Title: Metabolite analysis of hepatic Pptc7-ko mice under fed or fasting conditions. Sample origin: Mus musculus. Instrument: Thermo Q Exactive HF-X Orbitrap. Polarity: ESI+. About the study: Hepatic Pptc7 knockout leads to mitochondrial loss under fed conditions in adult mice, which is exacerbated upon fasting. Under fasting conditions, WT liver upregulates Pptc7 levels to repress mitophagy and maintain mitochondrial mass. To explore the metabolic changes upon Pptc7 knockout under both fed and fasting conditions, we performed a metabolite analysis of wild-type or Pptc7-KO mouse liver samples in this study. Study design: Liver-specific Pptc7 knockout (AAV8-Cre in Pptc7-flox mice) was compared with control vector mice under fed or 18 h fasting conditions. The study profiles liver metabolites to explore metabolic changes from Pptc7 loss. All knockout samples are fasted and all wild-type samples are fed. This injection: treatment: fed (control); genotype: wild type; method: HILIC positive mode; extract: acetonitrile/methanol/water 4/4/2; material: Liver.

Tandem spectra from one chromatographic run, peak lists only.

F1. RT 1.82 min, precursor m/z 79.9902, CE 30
mz,intensity
53.039,100

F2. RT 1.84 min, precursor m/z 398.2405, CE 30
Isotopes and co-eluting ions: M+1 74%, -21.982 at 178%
mz,intensity
342.167,1
398.241,100

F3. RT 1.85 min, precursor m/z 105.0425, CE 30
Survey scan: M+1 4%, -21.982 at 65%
mz,intensity
61.027,100
63.000,99

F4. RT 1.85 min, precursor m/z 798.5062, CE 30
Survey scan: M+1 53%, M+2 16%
mz,intensity
136.062,100

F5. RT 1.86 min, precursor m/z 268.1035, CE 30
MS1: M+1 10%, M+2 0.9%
mz,intensity
136.062,100
268.104,3

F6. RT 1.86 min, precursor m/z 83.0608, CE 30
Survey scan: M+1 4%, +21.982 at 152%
mz,intensity
56.050,5
83.061,100

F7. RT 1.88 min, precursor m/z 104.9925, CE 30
mz,intensity
78.869,83
90.943,100

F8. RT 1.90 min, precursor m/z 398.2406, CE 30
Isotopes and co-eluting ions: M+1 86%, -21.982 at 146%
mz,intensity
342.168,1
398.241,100

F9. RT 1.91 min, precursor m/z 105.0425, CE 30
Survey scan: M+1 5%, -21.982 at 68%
mz,intensity
55.911,100
85.093,90

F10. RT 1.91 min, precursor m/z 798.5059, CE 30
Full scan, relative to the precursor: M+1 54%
mz,intensity
136.062,100

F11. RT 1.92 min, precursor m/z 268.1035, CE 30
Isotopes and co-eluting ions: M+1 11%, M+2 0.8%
mz,intensity
136.062,100
268.104,3

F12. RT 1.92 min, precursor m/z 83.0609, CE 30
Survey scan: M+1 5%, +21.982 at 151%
mz,intensity
56.050,5
83.061,100

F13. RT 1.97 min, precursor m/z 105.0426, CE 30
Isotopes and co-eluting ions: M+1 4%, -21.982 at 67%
mz,intensity
53.814,72
58.153,81
69.574,82
70.577,81
74.059,80
77.513,100
95.165,75
95.679,84

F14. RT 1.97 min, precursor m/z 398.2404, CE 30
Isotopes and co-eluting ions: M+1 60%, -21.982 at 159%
mz,intensity
398.241,100

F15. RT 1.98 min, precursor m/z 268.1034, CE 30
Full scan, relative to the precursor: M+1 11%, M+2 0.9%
mz,intensity
136.062,100
268.104,3

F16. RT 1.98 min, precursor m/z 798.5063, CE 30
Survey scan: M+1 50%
mz,intensity
136.062,100

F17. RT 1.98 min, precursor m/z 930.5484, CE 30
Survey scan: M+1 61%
mz,intensity
136.062,100
268.104,26

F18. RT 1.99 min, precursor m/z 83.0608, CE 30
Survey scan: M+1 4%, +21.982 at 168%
mz,intensity
56.050,4
83.061,100

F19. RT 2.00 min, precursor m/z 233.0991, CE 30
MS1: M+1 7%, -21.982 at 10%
mz,intensity
190.159,1
233.099,100

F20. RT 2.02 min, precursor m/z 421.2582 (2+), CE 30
mz,intensity
69.034,22
87.045,27
89.060,100
99.044,15
111.044,13
130.086,9
133.086,65
155.070,13
177.112,16
376.259,72

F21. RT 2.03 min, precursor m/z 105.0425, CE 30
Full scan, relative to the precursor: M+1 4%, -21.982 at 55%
mz,intensity
56.967,87
61.055,92
61.085,87
74.921,78
95.121,100

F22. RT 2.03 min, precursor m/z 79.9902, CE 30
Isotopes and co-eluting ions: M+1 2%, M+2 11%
mz,intensity
53.003,33
53.039,100

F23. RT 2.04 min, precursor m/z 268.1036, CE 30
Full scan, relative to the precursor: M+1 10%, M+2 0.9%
mz,intensity
136.062,100
268.104,4

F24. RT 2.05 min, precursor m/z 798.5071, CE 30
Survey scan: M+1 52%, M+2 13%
mz,intensity
136.062,100

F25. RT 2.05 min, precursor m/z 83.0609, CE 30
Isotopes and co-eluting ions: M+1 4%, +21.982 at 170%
mz,intensity
56.050,4
83.061,100

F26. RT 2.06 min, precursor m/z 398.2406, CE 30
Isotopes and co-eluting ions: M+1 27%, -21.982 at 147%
mz,intensity
342.167,1
398.241,100

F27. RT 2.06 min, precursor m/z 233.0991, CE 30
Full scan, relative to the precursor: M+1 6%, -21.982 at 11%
mz,intensity
233.099,100
233.201,1

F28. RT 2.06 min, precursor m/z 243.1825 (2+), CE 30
mz,intensity
62.061,18
81.070,6
102.092,100
123.117,38
128.107,4
184.169,3
243.183,36
302.196,71
303.199,6
424.305,14

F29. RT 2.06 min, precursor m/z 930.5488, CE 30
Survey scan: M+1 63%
mz,intensity
136.062,100
268.104,26

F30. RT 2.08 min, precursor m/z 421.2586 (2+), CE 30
mz,intensity
69.034,21
87.045,27
89.060,100
99.044,14
111.044,12
130.086,9
133.086,65
155.070,12
177.112,16
376.259,57

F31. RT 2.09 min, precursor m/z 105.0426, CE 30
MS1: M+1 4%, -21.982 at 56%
mz,intensity
56.452,67
60.081,100
64.375,60
67.761,75
96.396,63
100.635,67

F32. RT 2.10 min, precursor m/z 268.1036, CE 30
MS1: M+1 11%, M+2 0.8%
mz,intensity
136.062,100
268.104,3

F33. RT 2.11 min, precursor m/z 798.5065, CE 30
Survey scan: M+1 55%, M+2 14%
mz,intensity
136.062,100
495.265,2

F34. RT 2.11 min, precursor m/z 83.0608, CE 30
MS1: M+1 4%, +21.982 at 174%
mz,intensity
56.050,3
83.061,100

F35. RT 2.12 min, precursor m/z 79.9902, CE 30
mz,intensity
51.013,27
53.039,100
62.086,27
71.102,28

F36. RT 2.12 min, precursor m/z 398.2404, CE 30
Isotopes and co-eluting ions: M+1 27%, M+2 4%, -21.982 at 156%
mz,intensity
398.241,100
398.435,2

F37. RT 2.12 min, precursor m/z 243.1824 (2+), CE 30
mz,intensity
62.061,17
81.070,6
102.092,100
123.117,37
128.107,4
184.169,3
243.183,38
302.196,77
303.199,6
424.305,15

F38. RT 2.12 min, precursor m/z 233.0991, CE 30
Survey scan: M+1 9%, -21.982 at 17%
mz,intensity
233.099,100
233.201,1

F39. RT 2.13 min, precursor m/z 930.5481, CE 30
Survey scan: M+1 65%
mz,intensity
136.062,100
268.104,26

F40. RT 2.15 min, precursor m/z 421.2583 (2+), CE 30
mz,intensity
69.034,21
87.044,25
89.060,100
99.044,16
111.044,11
130.086,8
133.086,62
155.070,11
177.112,14
376.259,55

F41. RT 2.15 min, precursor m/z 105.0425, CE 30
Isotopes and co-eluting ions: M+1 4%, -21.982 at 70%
mz,intensity
73.926,100
85.045,86

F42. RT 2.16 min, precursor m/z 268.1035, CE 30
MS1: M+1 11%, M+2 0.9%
mz,intensity
136.062,100
268.103,3

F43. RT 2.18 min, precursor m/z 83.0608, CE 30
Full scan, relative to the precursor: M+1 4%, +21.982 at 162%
mz,intensity
56.050,3
83.061,100

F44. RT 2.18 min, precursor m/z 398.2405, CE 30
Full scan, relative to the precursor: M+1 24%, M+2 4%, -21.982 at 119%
mz,intensity
398.241,100
398.435,2

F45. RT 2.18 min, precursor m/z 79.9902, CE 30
mz,intensity
53.039,100
58.945,26
71.014,26

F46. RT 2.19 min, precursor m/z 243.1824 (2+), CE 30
mz,intensity
62.061,17
81.070,6
102.092,100
103.095,3
123.117,36
128.107,4
243.183,38
302.196,71
303.199,6
424.305,12

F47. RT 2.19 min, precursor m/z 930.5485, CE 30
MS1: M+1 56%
mz,intensity
136.062,100
268.104,26

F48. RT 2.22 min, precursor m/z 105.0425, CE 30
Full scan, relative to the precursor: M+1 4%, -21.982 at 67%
mz,intensity
62.919,91
71.899,87
72.048,100

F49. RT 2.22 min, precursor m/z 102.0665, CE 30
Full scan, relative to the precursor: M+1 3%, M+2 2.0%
mz,intensity
53.035,28
58.066,94
59.074,100
60.081,47
84.081,35

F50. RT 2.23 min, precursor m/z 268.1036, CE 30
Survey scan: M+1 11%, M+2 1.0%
mz,intensity
136.062,100
268.104,3

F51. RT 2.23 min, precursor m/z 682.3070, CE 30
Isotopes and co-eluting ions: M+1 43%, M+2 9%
mz,intensity
119.086,2
136.062,100
268.104,24

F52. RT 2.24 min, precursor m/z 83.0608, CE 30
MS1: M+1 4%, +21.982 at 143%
mz,intensity
56.050,3
83.061,100

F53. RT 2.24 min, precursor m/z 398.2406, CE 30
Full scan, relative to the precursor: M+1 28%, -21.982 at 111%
mz,intensity
398.241,100
398.435,1

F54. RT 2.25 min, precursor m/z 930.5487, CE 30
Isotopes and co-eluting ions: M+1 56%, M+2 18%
mz,intensity
136.062,100
268.104,24

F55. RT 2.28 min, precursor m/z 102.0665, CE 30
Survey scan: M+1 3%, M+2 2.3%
mz,intensity
57.045,31
58.066,67
59.074,100
82.937,31

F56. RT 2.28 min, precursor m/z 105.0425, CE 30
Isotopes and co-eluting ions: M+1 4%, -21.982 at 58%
mz,intensity
63.986,97
84.907,100
90.867,90

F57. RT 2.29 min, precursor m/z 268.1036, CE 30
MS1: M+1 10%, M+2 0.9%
mz,intensity
136.062,100
268.104,3

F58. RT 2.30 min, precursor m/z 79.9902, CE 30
mz,intensity
53.039,100
67.055,40

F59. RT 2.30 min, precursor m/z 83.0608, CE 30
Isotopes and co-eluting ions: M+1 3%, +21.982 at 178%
mz,intensity
56.050,3
83.061,100

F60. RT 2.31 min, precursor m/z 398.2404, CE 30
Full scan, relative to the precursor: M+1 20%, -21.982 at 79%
mz,intensity
398.241,100

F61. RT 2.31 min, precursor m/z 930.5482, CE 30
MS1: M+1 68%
mz,intensity
136.062,100
268.104,25

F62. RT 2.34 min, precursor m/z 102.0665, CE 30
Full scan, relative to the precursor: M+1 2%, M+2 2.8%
mz,intensity
58.066,67
59.074,100
73.060,25
78.011,26

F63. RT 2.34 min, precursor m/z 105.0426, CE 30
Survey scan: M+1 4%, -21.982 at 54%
mz,intensity
51.006,83
51.908,70
61.085,100
82.905,79
94.984,83

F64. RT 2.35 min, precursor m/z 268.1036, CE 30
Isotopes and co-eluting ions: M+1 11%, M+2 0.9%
mz,intensity
136.062,100
268.104,3

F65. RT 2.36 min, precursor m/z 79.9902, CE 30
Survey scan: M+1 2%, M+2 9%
mz,intensity
53.039,100
70.001,30

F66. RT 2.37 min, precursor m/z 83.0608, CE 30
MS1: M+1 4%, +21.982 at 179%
mz,intensity
56.050,3
83.061,100

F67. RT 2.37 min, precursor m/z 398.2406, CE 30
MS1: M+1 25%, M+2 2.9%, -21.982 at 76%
mz,intensity
398.241,100

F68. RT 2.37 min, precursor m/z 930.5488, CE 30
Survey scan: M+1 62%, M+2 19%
mz,intensity
136.062,100
268.104,25

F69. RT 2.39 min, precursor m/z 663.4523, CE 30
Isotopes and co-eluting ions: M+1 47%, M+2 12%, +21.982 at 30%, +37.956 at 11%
mz,intensity
57.071,2
383.140,7
439.203,39
495.265,100
551.328,15

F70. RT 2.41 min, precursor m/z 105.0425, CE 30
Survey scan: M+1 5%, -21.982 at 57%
mz,intensity
52.988,75
59.100,89
64.427,93
79.585,97
82.274,83
85.429,83
87.804,84
88.167,100
89.303,78
94.558,81

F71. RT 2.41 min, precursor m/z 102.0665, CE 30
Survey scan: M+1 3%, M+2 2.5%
mz,intensity
58.066,100
59.074,87
60.081,43
61.040,49

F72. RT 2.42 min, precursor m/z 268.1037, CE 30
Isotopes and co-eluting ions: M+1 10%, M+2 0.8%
mz,intensity
136.062,100
268.104,3

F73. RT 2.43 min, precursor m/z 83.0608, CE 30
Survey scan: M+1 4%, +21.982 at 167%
mz,intensity
56.050,3
83.061,100

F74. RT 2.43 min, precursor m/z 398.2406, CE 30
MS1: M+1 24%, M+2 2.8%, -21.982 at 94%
mz,intensity
398.241,100

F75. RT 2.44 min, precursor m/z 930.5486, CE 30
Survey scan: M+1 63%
mz,intensity
136.062,100
268.104,26

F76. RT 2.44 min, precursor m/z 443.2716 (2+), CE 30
mz,intensity
69.034,22
87.045,28
89.060,100
99.044,17
111.044,12
130.086,9
131.070,7
133.086,69
155.070,13
177.112,18

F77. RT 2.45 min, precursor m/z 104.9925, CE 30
mz,intensity
62.641,86
66.521,86
67.529,78
75.720,100
89.778,86
98.558,80
101.241,82

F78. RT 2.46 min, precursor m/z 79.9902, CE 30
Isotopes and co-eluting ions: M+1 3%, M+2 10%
mz,intensity
53.039,100
66.930,26
68.991,23
71.943,23

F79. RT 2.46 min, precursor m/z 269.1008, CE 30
mz,intensity
136.062,100
137.059,32
137.065,95

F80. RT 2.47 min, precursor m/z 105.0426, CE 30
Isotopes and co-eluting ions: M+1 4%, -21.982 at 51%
mz,intensity
61.085,100
76.884,89
94.879,91

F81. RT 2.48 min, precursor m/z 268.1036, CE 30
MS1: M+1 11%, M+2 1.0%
mz,intensity
136.062,100
268.103,3

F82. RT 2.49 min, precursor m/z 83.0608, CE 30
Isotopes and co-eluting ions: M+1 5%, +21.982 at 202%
mz,intensity
56.050,3
83.061,100

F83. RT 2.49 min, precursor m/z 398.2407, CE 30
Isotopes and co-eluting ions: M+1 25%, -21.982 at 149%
mz,intensity
398.241,100

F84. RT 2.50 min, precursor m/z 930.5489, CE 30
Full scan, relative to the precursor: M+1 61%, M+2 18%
mz,intensity
136.062,100
268.104,25

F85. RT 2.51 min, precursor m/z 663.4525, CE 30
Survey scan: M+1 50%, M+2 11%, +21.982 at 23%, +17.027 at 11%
mz,intensity
57.071,2
383.140,7
439.203,41
495.265,100
551.328,16

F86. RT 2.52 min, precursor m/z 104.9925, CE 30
mz,intensity
60.017,100
78.048,88

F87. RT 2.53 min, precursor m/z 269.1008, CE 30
mz,intensity
136.062,100
137.059,34
137.065,97

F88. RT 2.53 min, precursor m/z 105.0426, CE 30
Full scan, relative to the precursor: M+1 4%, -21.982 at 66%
mz,intensity
66.049,97
71.883,100

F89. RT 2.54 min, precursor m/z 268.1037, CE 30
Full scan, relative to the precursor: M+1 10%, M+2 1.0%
mz,intensity
136.062,100
268.104,3

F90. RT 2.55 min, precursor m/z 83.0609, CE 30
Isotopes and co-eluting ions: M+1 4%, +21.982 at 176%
mz,intensity
56.050,3
83.061,100

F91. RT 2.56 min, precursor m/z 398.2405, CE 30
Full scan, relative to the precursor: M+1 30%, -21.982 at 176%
mz,intensity
398.241,100

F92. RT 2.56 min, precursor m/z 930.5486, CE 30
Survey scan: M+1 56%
mz,intensity
136.062,100
268.104,27

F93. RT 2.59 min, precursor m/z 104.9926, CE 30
mz,intensity
52.065,93
53.260,98
56.867,85
63.679,96
76.218,100
76.309,86

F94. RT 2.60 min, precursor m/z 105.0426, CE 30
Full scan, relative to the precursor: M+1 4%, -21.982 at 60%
mz,intensity
50.984,100
76.003,94

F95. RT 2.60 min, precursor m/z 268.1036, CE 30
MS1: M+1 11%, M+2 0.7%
mz,intensity
136.062,100
268.103,3

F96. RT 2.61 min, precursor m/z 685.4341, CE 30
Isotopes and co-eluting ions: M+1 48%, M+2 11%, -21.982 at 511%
mz,intensity
685.435,100

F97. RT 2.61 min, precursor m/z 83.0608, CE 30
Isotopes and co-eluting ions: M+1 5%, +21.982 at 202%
mz,intensity
56.050,3
83.061,100

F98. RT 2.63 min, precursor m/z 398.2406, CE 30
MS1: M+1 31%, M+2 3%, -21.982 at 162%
mz,intensity
398.241,100

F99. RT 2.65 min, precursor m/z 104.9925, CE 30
mz,intensity
52.160,72
61.085,100
67.596,68

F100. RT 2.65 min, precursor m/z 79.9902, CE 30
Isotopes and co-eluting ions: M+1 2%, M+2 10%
mz,intensity
51.040,23
53.039,100
60.089,28

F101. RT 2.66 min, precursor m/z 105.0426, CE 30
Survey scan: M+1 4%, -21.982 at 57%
mz,intensity
70.852,80
71.452,100
91.615,83
91.756,89
98.188,85

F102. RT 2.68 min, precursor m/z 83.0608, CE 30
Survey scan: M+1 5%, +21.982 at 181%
mz,intensity
56.050,3
83.061,100

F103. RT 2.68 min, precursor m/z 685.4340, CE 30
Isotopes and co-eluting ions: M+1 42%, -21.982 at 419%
mz,intensity
670.412,1
685.435,100

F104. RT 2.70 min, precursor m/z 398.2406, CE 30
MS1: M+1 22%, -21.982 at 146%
mz,intensity
398.241,100

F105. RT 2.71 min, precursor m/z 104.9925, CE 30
mz,intensity
57.921,80
58.984,68
61.085,100
73.024,71

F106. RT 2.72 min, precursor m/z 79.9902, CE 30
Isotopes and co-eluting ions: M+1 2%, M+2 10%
mz,intensity
53.039,100
56.043,30

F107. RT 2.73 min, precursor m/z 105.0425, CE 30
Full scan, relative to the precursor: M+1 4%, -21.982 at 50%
mz,intensity
59.025,79
60.045,77
62.979,84
71.067,80
73.928,100
84.985,97
102.046,86

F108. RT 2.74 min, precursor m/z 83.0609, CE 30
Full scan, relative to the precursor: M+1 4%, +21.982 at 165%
mz,intensity
56.050,3
83.061,100

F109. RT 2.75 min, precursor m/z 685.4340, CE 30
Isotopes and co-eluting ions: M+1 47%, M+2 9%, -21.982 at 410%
mz,intensity
670.411,1
685.435,100

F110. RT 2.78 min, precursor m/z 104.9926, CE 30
mz,intensity
51.033,82
62.014,100
77.034,82

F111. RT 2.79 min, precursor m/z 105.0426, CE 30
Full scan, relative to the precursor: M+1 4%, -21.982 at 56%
mz,intensity
79.055,100
101.115,100

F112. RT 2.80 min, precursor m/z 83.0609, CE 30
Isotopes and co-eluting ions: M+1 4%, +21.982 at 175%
mz,intensity
56.050,3
83.061,100

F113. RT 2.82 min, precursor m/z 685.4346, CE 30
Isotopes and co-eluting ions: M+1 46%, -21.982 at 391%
mz,intensity
670.411,1
685.435,100

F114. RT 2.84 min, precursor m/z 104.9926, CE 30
mz,intensity
54.294,78
61.651,83
67.294,100
77.511,82
81.097,85

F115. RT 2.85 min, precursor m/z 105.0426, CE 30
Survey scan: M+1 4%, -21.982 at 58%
mz,intensity
99.994,84
102.991,97
103.055,100

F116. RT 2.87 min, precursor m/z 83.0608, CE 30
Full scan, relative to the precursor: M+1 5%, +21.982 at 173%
mz,intensity
56.050,3
83.061,100

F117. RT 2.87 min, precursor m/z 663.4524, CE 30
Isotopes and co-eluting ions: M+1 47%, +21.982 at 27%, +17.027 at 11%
mz,intensity
57.071,2
383.140,7
439.203,41
495.265,100
551.328,15

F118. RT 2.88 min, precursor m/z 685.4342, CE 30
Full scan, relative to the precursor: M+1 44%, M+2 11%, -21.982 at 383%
mz,intensity
670.410,1
685.435,100
